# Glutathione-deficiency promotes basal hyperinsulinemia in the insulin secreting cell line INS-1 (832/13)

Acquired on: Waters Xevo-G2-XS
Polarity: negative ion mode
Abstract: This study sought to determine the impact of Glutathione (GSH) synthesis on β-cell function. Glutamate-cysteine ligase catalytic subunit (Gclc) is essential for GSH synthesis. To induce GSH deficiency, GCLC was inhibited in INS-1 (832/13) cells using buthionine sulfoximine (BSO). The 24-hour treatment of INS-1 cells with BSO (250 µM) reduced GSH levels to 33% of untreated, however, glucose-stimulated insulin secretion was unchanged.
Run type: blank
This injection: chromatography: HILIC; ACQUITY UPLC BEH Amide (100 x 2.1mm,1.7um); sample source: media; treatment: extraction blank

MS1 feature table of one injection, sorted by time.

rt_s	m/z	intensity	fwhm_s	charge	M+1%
384	125.072	8.0e3	3	-	-
384	200.055	8.0e3	2	-	-
384	167.082	7.1e3	3	-	-
384	847.280	6.6e3	2	1	34
384	633.308	5.4e3	2	1	36
384	637.473	5.1e3	2	-	-
384	1177.387	4.5e3	2	-	-
384	349.123	3.6e3	2	1	24
384	407.043	3.4e3	3	-	-
384	191.019	3.4e3	3	-	-
384	126.056	3.3e3	4	-	-
384	318.032	3.3e3	2	-	-
384	109.039	3.2e3	3	-	-
384	127.050	2.6e4	2	-	-
384	128.034	1.3e4	3	-	-
384	547.197	1.3e4	2	-	-
384	427.143	1.2e4	3	1	24
384	457.155	1.2e4	2	1	16
384	315.101	1.2e4	2	-	-
384	535.244	1.1e4	3	-	-
384	622.225	1.1e4	2	-	-
384	130.050	1.1e4	3	1	8
384	169.062	8.9e3	3	-	-
384	112.039	5.9e3	3	-	-
384	247.093	5.6e3	3	-	-
384	493.112	4.8e3	2	-	-
384	229.082	4.6e3	3	-	-
384	113.070	4.6e3	3	-	-
384	431.995	4.3e3	3	-	-
384	428.994	3.7e3	3	-	-
384	101.023	3.4e3	3	-	-
384	433.994	3.2e3	3	-	-
384	578.232	3.2e3	2	-	-
384	579.233	1.7e4	2	1	21
384	477.154	1.3e4	2	1	21
384	434.994	7.5e3	3	1	13
384	329.097	4.6e3	5	-	-
384	432.994	4.5e3	3	-	-
385	174.040	2.3e4	2	-	-
385	435.142	6.2e3	2	1	24
385	494.167	3.7e4	2	-	-
385	450.177	2.9e4	2	-	-
385	454.137	4.7e3	2	-	-
385	451.390	3.5e3	1	-	-
385	314.952	3.5e3	3	-	-
385	433.165	3.4e3	1	-	-
385	468.150	3.2e3	2	-	-
386	368.308	1.3e4	2	-	-
386	368.465	1.1e4	2	-	-
386	306.088	1.1e4	2	-	-
386	247.064	2.0e4	2	-	-
386	696.212	1.7e4	2	-	-
386	349.094	7.1e3	3	1	17
386	577.168	2.4e4	2	1	18
386	757.203	1.6e4	2	1	27
386	756.200	6.4e3	2	-	-
386	576.173	5.2e3	2	-	-
386	246.064	4.1e3	3	-	-
386	656.181	4.0e3	3	-	-
387	449.106	9.5e3	3	-	-
387	627.185	8.6e3	3	1	25
387	626.175	5.8e3	3	-	-
387	215.033	5.5e3	3	-	-
387	607.172	4.2e3	3	-	-
387	452.082	1.3e4	3	-	-
387	544.159	1.2e4	3	-	-
387	449.110	9.4e3	3	-	-
387	535.156	8.3e3	3	-	-
387	626.183	5.4e3	3	-	-
387	277.073	4.0e3	3	-	-
387	543.157	3.6e3	2	-	-
387	451.085	3.2e3	2	-	-
387	544.154	1.3e4	3	-	-
387	293.098	5.2e3	3	-	-
388	392.091	8.8e3	7	-	-
388	272.049	4.7e3	5	-	-
388	248.973	1.0e4	22	-	-
388	280.101	1.3e4	3	-	-
388	484.166	4.5e3	6	1	27
389	469.158	4.6e3	10	-	-
389	136.043	5.7e3	4	-	-
389	274.143	4.0e3	3	-	-
389	132.029	3.4e3	4	-	-
389	280.105	1.3e4	9	-	-
391	414.141	3.2e3	10	-	-
392	387.138	5.9e3	3	-	-
392	404.105	5.3e3	6	-	-
392	377.087	4.3e3	6	1	22
392	386.134	3.6e3	4	-	-
392	230.040	3.2e3	9	-	-
393	154.061	3.9e4	29	-	-
393	133.013	5.0e3	6	-	-
393	334.083	4.0e3	10	-	-
393	335.079	1.7e4	10	1	15
393	331.113	3.5e3	25	-	-
393	356.087	3.5e3	3	-	-
394	239.040	1.1e4	8	1	12
394	256.962	4.8e3	9	-	-
395	118.041	3.3e3	13	-	-
396	156.011	4.0e3	4	-	-
